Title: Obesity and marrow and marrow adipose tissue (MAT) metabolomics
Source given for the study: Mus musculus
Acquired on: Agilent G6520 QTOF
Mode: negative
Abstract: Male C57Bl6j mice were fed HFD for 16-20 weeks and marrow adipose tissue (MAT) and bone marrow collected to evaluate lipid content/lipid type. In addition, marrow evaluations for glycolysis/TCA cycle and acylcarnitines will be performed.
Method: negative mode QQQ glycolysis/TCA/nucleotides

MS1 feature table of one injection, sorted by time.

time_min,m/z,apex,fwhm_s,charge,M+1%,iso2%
14.02,272.889,1.2e3,48,-,-,-
14.02,500.260,9.5e2,12,-,-,-
14.03,212.931,1.8e3,133,-,-,-
14.03,473.263,1.2e3,24,-,-,-
14.05,317.095,1.5e3,83,-,-,-
14.05,504.283,1.3e3,12,-,-,-
14.05,340.037,8.4e2,33,-,-,-
14.05,380.975,7.9e2,5,-,-,-
14.07,259.924,1.1e3,32,-,-,-
14.07,698.082,8.6e2,13,-,-,-
14.07,130.996,7.8e2,19,-,-,-
14.08,325.185,8.1e2,7,-,-,-
14.10,474.249,1.3e3,14,-,-,-
14.10,460.236,1.3e3,30,-,-,-
14.10,530.305,1.2e3,7,-,-,-
14.10,471.260,1.2e3,59,-,-,-
14.10,532.307,9.1e2,8,-,-,-
14.10,430.976,7.7e2,36,-,-,-
14.12,390.131,1.3e3,15,-,-,-
14.12,177.039,1.1e3,31,-,-,-
14.12,637.347,9.8e2,31,-,-,-
14.13,341.035,1.5e3,148,-,-,-
14.13,284.272,1.0e3,10,-,-,-
14.13,499.272,8.6e2,9,-,-,-
14.13,290.075,8.2e2,19,-,-,-
14.15,473.268,1.3e3,9,-,-,-
14.15,421.223,8.7e2,8,-,-,-
14.17,257.821,1.4e3,48,-,-,-
14.17,367.067,1.0e3,37,-,-,-
14.17,729.361,8.8e2,60,-,-,-
14.18,346.097,1.1e3,69,-,-,-
14.20,445.237,1.2e3,67,-,-,-
14.20,119.020,1.1e3,106,-,-,-
14.20,358.160,1.0e3,82,-,-,-
14.20,491.278,7.7e2,6,-,-,-
14.22,253.013,1.1e3,10,-,-,-
14.22,275.108,7.9e2,21,-,-,-
14.23,311.909,1.4e3,51,-,-,-
14.23,318.073,7.9e2,13,-,-,-
14.23,636.360,7.8e2,25,-,-,-
14.25,663.347,1.6e3,223,-,-,-
14.27,313.910,1.2e3,93,-,-,-
14.27,195.036,1.1e3,108,-,-,-
14.27,664.342,1.0e3,42,-,-,-
14.27,318.068,8.4e2,8,-,-,-
14.28,530.312,1.4e3,42,-,-,-
14.28,337.902,1.1e3,36,-,-,-
14.28,475.288,9.1e2,9,-,-,-
14.30,671.334,1.3e3,25,-,-,-
14.30,330.977,1.0e3,40,-,-,-
14.30,545.290,1.0e3,32,-,-,-
14.30,372.138,9.7e2,58,-,-,-
14.30,485.266,8.9e2,56,-,-,-
14.30,259.923,8.8e2,9,-,-,-
14.30,415.179,8.3e2,16,-,-,-
14.32,326.024,1.7e3,30,-,-,-
14.32,257.928,1.4e3,11,-,-,-
14.32,263.054,8.4e2,9,-,-,-
14.33,330.922,1.5e3,11,-,-,-
14.33,543.294,1.1e3,14,-,-,-
14.35,360.144,1.0e3,58,-,-,-
14.35,201.804,9.3e2,70,-,-,-
14.35,214.915,8.1e2,6,-,-,-
14.37,289.101,1.1e3,14,-,-,-
14.38,486.256,2.0e3,180,-,-,-
14.38,297.825,1.1e3,36,-,-,-
14.40,253.009,1.4e3,9,-,-,-
14.40,236.922,1.1e3,50,-,-,-
14.40,230.988,9.5e2,67,-,-,-
14.43,330.926,1.7e3,25,-,-,-
14.43,211.933,1.6e3,218,-,-,-
14.43,421.225,9.6e2,18,-,-,-
14.43,519.276,8.7e2,57,-,-,-
14.45,235.923,1.3e3,107,-,-,-
14.45,446.240,1.2e3,42,-,-,-
14.48,257.932,1.1e3,8,-,-,-
14.48,543.303,1.0e3,15,-,-,-
14.48,318.068,9.0e2,11,-,-,-
14.48,432.262,8.4e2,8,-,-,-
14.48,404.994,7.7e2,10,-,-,-
14.50,257.928,1.5e3,9,-,-,-
14.50,518.286,8.2e2,4,-,-,-
14.51,380.978,1.0e3,104,-,-,-
14.51,491.274,9.7e2,30,-,-,-
14.51,532.312,9.3e2,14,-,-,-
14.51,544.301,9.1e2,100,-,-,-
14.51,500.263,8.7e2,11,-,-,-
14.55,502.265,1.5e3,11,-,-,-
14.55,389.128,1.5e3,14,-,-,-
14.55,527.281,1.3e3,158,-,-,-
14.55,236.921,1.0e3,17,-,-,-
14.55,333.115,8.2e2,11,-,-,-
14.56,445.233,1.1e3,14,-,-,-
14.56,460.230,1.1e3,7,-,-,-
14.56,260.921,8.2e2,92,-,-,-
14.58,699.357,9.6e2,82,-,-,-
14.58,208.072,8.5e2,35,-,-,-
14.58,528.286,8.3e2,34,-,-,-
14.60,270.905,1.2e3,12,-,-,-
14.60,543.291,9.7e2,9,-,-,-
14.60,281.250,8.8e2,161,-,-,-
14.60,418.225,8.0e2,5,-,-,-
14.61,516.281,1.0e3,17,-,-,-
14.61,209.067,9.0e2,22,-,-,-
14.63,316.065,1.9e3,155,-,-,-
14.63,474.245,1.3e3,51,-,-,-
14.63,499.274,9.0e2,17,-,-,-
14.65,458.226,1.2e3,115,-,-,-
14.65,404.998,9.2e2,37,-,-,-
14.66,473.262,1.3e3,12,-,-,-
14.66,177.037,9.7e2,22,-,-,-
14.66,460.237,9.7e2,14,-,-,-
14.66,403.184,8.4e2,49,-,-,-
14.66,585.338,8.2e2,6,-,-,-
14.66,416.146,7.8e2,13,-,-,-
14.68,530.307,1.3e3,6,-,-,-
14.68,471.261,1.2e3,28,-,-,-
14.68,500.269,9.7e2,10,-,-,-
14.68,325.188,8.2e2,10,-,-,-
14.70,449.288,9.8e2,9,-,-,-
14.70,390.256,7.8e2,28,-,-,-
14.71,475.282,8.4e2,14,-,-,-
14.73,330.982,1.0e3,8,-,-,-
14.73,221.845,9.5e2,6,-,-,-
14.73,518.281,8.3e2,8,-,-,-
14.73,447.256,8.0e2,6,-,-,-
14.75,514.291,9.8e2,16,-,-,-
14.75,214.915,8.0e2,12,-,-,-
14.76,403.003,1.3e3,12,-,-,-
14.76,500.260,9.1e2,11,-,-,-
14.76,528.289,9.0e2,23,-,-,-
14.76,328.962,7.8e2,7,-,-,-
14.80,502.262,1.7e3,221,-,-,-
14.80,419.214,1.2e3,35,-,-,-
14.80,374.146,8.1e2,22,-,-,-
14.80,272.887,8.0e2,8,-,-,-
14.81,390.131,1.2e3,53,-,-,-
14.81,532.307,7.7e2,24,-,-,-
14.83,505.280,1.5e3,67,-,-,-
14.83,473.269,1.2e3,10,-,-,-
14.83,449.293,9.1e2,31,-,-,-
14.83,636.358,8.2e2,41,-,-,-
14.85,250.983,1.9e3,47,-,-,-
14.85,431.180,1.0e3,47,-,-,-
14.86,499.281,1.0e3,27,-,-,-
14.86,270.937,1.0e3,11,-,-,-
14.86,421.222,9.9e2,20,-,-,-
14.86,404.998,8.7e2,47,-,-,-
14.86,233.063,8.6e2,12,-,-,-
14.88,485.269,1.2e3,35,-,-,-
14.90,326.024,1.7e3,75,-,-,-
14.90,259.924,1.1e3,35,-,-,-
14.90,519.279,1.0e3,23,-,-,-
14.90,665.334,9.7e2,21,-,-,-
14.90,449.298,8.9e2,8,-,-,-
14.90,214.918,8.6e2,58,-,-,-
14.93,257.929,1.4e3,34,-,-,-
14.93,475.283,8.2e2,14,-,-,-
14.95,153.870,1.3e3,140,-,-,-
14.95,416.272,9.9e2,112,-,-,-
14.96,419.213,1.2e3,6,-,-,-
14.96,236.921,7.7e2,20,-,-,-
14.98,490.282,1.5e3,80,-,-,-
14.98,585.341,1.1e3,62,-,-,-
14.98,458.223,9.9e2,11,-,-,-
15.00,195.034,1.2e3,6,-,-,-
15.00,356.998,1.1e3,77,-,-,-
15.00,291.101,9.6e2,56,-,-,-
15.00,665.344,9.1e2,4,-,-,-
15.00,276.934,8.9e2,31,-,-,-
15.00,172.842,8.7e2,123,-,-,-
15.01,514.290,1.0e3,16,-,-,-
15.01,272.893,8.0e2,9,-,-,-
15.03,331.108,2.0e3,33,-,-,-
15.03,516.283,1.1e3,96,-,-,-
15.03,545.295,1.0e3,44,-,-,-
15.03,318.070,8.6e2,6,-,-,-
15.05,259.926,1.1e3,7,-,-,-
15.05,471.264,9.6e2,4,-,-,-
15.06,531.296,1.5e3,134,-,-,-
15.06,621.319,1.1e3,13,-,-,-
15.06,491.267,9.4e2,17,-,-,-
15.08,317.097,1.5e3,12,-,-,-
15.08,288.070,1.4e3,101,-,-,-
15.08,270.904,1.3e3,33,-,-,-
15.08,272.888,1.1e3,19,-,-,-
15.10,473.266,1.3e3,22,-,-,-
15.10,289.094,8.4e2,13,-,-,-
15.10,275.109,8.1e2,26,-,-,-
15.11,255.825,1.9e3,112,-,-,-
15.11,415.181,1.1e3,56,-,-,-
15.11,543.292,1.1e3,30,-,-,-
15.11,447.266,1.0e3,29,-,-,-
15.13,389.125,1.6e3,63,-,-,-
15.13,665.340,9.4e2,16,-,-,-
15.13,518.289,9.1e2,11,-,-,-
15.13,418.236,8.8e2,10,-,-,-
15.13,519.272,8.0e2,13,-,-,-
15.14,446.239,1.2e3,31,-,-,-
15.14,491.276,9.8e2,25,-,-,-
15.14,155.948,9.7e2,103,-,-,-
15.14,636.364,9.1e2,25,-,-,-
15.14,367.888,8.3e2,85,-,-,-
15.16,250.981,1.5e3,9,-,-,-
15.16,338.899,1.1e3,95,-,-,-
15.16,208.074,8.2e2,37,-,-,-
15.18,419.218,1.1e3,14,-,-,-
15.18,514.297,1.1e3,5,-,-,-
15.18,605.352,8.3e2,8,-,-,-
15.19,348.876,1.5e3,102,-,-,-
15.21,132.870,1.4e3,122,-,-,-
15.23,637.344,1.3e3,66,-,-,-
15.23,445.236,1.2e3,19,-,-,-
15.23,435.283,7.7e2,8,-,-,-
15.24,499.282,1.1e3,11,-,-,-
15.24,519.280,1.0e3,29,-,-,-
15.24,511.289,9.0e2,53,-,-,-
15.26,294.894,1.0e3,34,-,-,-
15.28,332.918,9.0e2,114,-,-,-
15.28,415.185,9.0e2,7,-,-,-
15.28,325.184,7.7e2,15,-,-,-
15.28,464.271,7.7e2,41,-,-,-
15.29,346.094,9.9e2,25,-,-,-
15.29,418.230,9.6e2,5,-,-,-
15.29,664.347,8.2e2,7,-,-,-
15.31,250.985,1.6e3,9,-,-,-
15.31,311.909,1.6e3,49,-,-,-
15.31,661.375,1.1e3,197,-,-,-
15.31,346.098,1.0e3,25,-,-,-
15.31,195.036,9.5e2,54,-,-,-
15.31,475.281,9.0e2,22,-,-,-
15.31,177.040,8.4e2,17,-,-,-
15.33,253.017,1.1e3,5,-,-,-
15.33,360.141,1.0e3,13,-,-,-
15.34,517.282,1.8e3,120,-,-,-
15.34,276.937,8.9e2,12,-,-,-
15.36,471.261,1.3e3,45,-,-,-
15.36,579.331,9.6e2,70,-,-,-
15.38,317.095,1.2e3,12,-,-,-
15.39,605.343,1.1e3,23,1,40,-
15.41,253.019,1.3e3,5,-,-,-
15.41,514.290,1.2e3,16,-,-,-
15.41,418.236,9.2e2,13,-,-,-
15.43,259.922,9.7e2,7,-,-,-
15.44,504.287,1.5e3,83,-,-,-
15.44,209.067,8.7e2,39,-,-,-
15.46,155.867,9.0e2,131,-,-,-
15.48,416.267,8.5e2,23,-,-,-
15.49,260.922,9.8e2,25,-,-,-
15.51,530.315,1.8e3,65,-,-,-
15.51,257.928,1.6e3,17,-,-,-
15.51,546.313,1.1e3,27,-,-,-
15.51,284.273,9.8e2,9,-,-,-
15.53,253.022,1.2e3,11,-,-,-
15.53,474.248,1.2e3,23,-,-,-
15.53,491.269,1.2e3,47,-,-,-
15.53,543.296,9.9e2,42,-,-,-
15.54,348.878,1.3e3,37,-,-,-
15.54,445.238,1.2e3,46,-,-,-
15.54,272.887,9.1e2,26,-,-,-
15.54,617.349,9.0e2,23,-,-,-
15.54,464.272,8.0e2,14,-,-,-
15.56,367.068,1.1e3,111,-,-,-
15.58,330.088,9.3e2,15,-,-,-
15.61,331.108,1.6e3,62,-,-,-
15.61,317.097,1.4e3,28,-,-,-
15.61,390.131,1.2e3,55,-,-,-
15.61,485.263,8.8e2,17,-,-,-
15.63,504.291,1.8e3,11,-,-,-
15.63,727.364,1.3e3,222,-,-,-
15.63,177.042,9.3e2,17,-,-,-
15.63,532.306,8.0e2,12,-,-,-
15.64,257.822,2.0e3,91,-,-,-
15.64,250.982,1.6e3,54,-,-,-
15.64,665.337,1.2e3,26,-,-,-
15.66,390.254,1.0e3,68,-,-,-
15.66,260.921,1.0e3,23,-,-,-
15.66,297.032,8.5e2,61,-,-,-
15.68,474.255,1.1e3,15,-,-,-
15.68,338.899,9.8e2,43,-,-,-
15.68,259.819,8.5e2,45,-,-,-
15.68,358.160,8.2e2,22,-,-,-
15.69,517.280,2.0e3,25,-,-,-
15.69,289.914,1.6e3,6,-,-,-
15.69,418.228,1.1e3,17,-,-,-
15.69,313.910,1.1e3,26,-,-,-
15.69,380.908,8.2e2,32,-,-,-
15.71,326.025,1.6e3,19,-,-,-
15.71,504.284,1.5e3,7,-,-,-
15.71,294.892,1.1e3,53,-,-,-
15.71,346.097,8.1e2,26,-,-,-
15.76,330.922,1.7e3,24,-,-,-
15.76,404.997,8.8e2,40,-,-,-
15.76,403.195,8.8e2,17,-,-,-
15.79,532.313,1.0e3,67,-,-,-
15.81,635.360,1.9e3,264,-,-,-
15.81,431.189,1.1e3,12,-,-,-
15.81,434.299,1.1e3,69,-,-,-
15.82,419.216,1.3e3,33,-,-,-
15.82,528.295,8.6e2,20,-,-,-
15.86,699.359,1.2e3,57,-,-,-
15.86,447.262,1.0e3,20,-,-,-
15.86,421.220,8.9e2,8,-,-,-
15.87,310.109,9.1e2,11,-,-,-
15.87,665.344,8.0e2,11,-,-,-
15.89,421.228,9.7e2,8,-,-,-
15.89,545.293,8.8e2,26,-,-,-
15.91,390.251,9.4e2,8,-,-,-
15.91,475.275,8.6e2,13,-,-,-
15.92,310.107,1.1e3,60,-,-,-
15.94,389.133,1.3e3,6,-,-,-
15.97,500.265,1.1e3,60,-,-,-
16.01,284.269,1.1e3,100,-,-,-
16.02,289.100,9.0e2,7,-,-,-
16.04,617.350,8.3e2,36,-,-,-
16.06,545.299,8.5e2,12,-,-,-
16.06,333.115,7.8e2,9,-,-,-
16.07,326.022,1.4e3,14,-,-,-
16.07,416.271,1.0e3,30,-,-,-
16.07,699.351,9.7e2,8,1,53,-
16.09,390.132,1.1e3,24,-,-,-
16.11,579.328,9.0e2,23,-,-,-
16.11,281.251,7.7e2,83,-,-,-
16.12,330.927,1.7e3,11,-,-,-
16.12,434.294,1.0e3,14,-,-,-
16.12,528.283,8.1e2,8,-,-,-
16.12,276.934,8.1e2,56,-,-,-
16.12,511.287,8.0e2,30,-,-,-
16.12,432.267,7.8e2,16,-,-,-
16.14,462.269,1.9e3,19,-,-,-
16.14,729.362,9.7e2,122,-,-,-
16.16,517.285,2.1e3,13,-,-,-
16.16,543.291,9.3e2,16,-,-,-
16.16,233.061,9.1e2,10,-,-,-
16.17,418.231,1.1e3,27,-,-,-
16.17,500.273,9.5e2,7,-,-,-
16.19,180.991,1.1e3,95,-,-,-
16.19,621.321,9.4e2,12,-,-,-
16.19,519.278,9.1e2,29,-,-,-
16.19,544.304,8.7e2,12,-,-,-
16.21,471.257,1.1e3,8,-,-,-
16.21,431.186,8.7e2,20,-,-,-
16.21,196.997,8.5e2,11,-,-,-
16.21,311.175,8.3e2,58,-,-,-
16.21,681.355,8.1e2,53,1,63,-
16.22,317.097,1.3e3,21,-,-,-
16.24,545.292,9.3e2,27,-,-,-
16.24,289.102,8.6e2,8,-,-,-
16.24,377.180,7.8e2,6,-,-,-
16.26,491.275,1.1e3,9,-,-,-
16.27,317.104,1.2e3,14,-,-,-
16.29,270.900,1.3e3,11,-,-,-
16.29,699.362,9.5e2,21,-,-,-
16.29,367.065,8.9e2,12,-,-,-
16.29,358.161,8.8e2,34,-,-,-
16.31,253.015,1.1e3,19,-,-,-
16.31,532.312,1.0e3,45,-,-,-
16.31,346.100,9.2e2,8,-,-,-
16.32,330.922,2.1e3,25,-,-,-
16.32,473.267,1.6e3,29,-,-,-
16.32,325.175,1.4e3,41,-,-,-
16.32,365.891,1.2e3,172,-,-,-
16.34,272.889,1.0e3,35,-,-,-
16.34,621.330,8.7e2,7,-,-,-
16.34,403.189,8.4e2,50,-,-,-
16.34,556.333,8.4e2,14,-,-,-
16.36,665.337,8.2e2,25,-,-,-
16.37,221.845,9.8e2,16,-,-,-
16.37,435.283,8.4e2,32,-,-,-
16.37,477.273,8.4e2,35,-,-,-
16.39,421.224,1.1e3,75,-,-,-
16.39,235.926,1.1e3,8,-,-,-
16.39,664.340,9.7e2,32,-,-,-
16.39,665.335,9.6e2,13,-,-,-
16.41,581.360,8.8e2,20,-,-,-
16.42,500.266,9.2e2,16,-,-,-
16.42,440.875,8.7e2,71,-,-,-
16.44,517.283,2.0e3,70,-,-,-
16.44,326.024,1.4e3,40,-,-,-
16.45,297.825,1.5e3,152,-,-,-
16.45,299.822,1.1e3,51,-,-,-
16.45,417.187,7.8e2,32,-,-,-
16.47,257.927,1.9e3,32,-,-,-
16.47,136.936,1.3e3,106,-,-,-
16.47,543.295,1.1e3,23,-,-,-
16.47,259.817,9.6e2,18,-,-,-
16.47,415.186,8.3e2,7,-,-,-
16.47,408.280,8.1e2,19,-,-,-
16.49,130.994,2.1e3,50,-,-,-
16.49,473.271,1.5e3,11,-,-,-
16.49,491.269,1.2e3,16,-,-,-
16.49,447.261,1.2e3,15,-,-,-
16.49,545.300,1.0e3,8,-,-,-
16.49,477.278,7.9e2,10,-,-,-
16.49,765.348,7.8e2,15,-,-,-
16.50,419.214,1.3e3,66,-,-,-
16.50,338.899,1.1e3,85,-,-,-
16.50,294.891,1.1e3,51,-,-,-
16.50,519.273,1.0e3,11,-,-,-
16.50,544.302,9.4e2,83,-,-,-
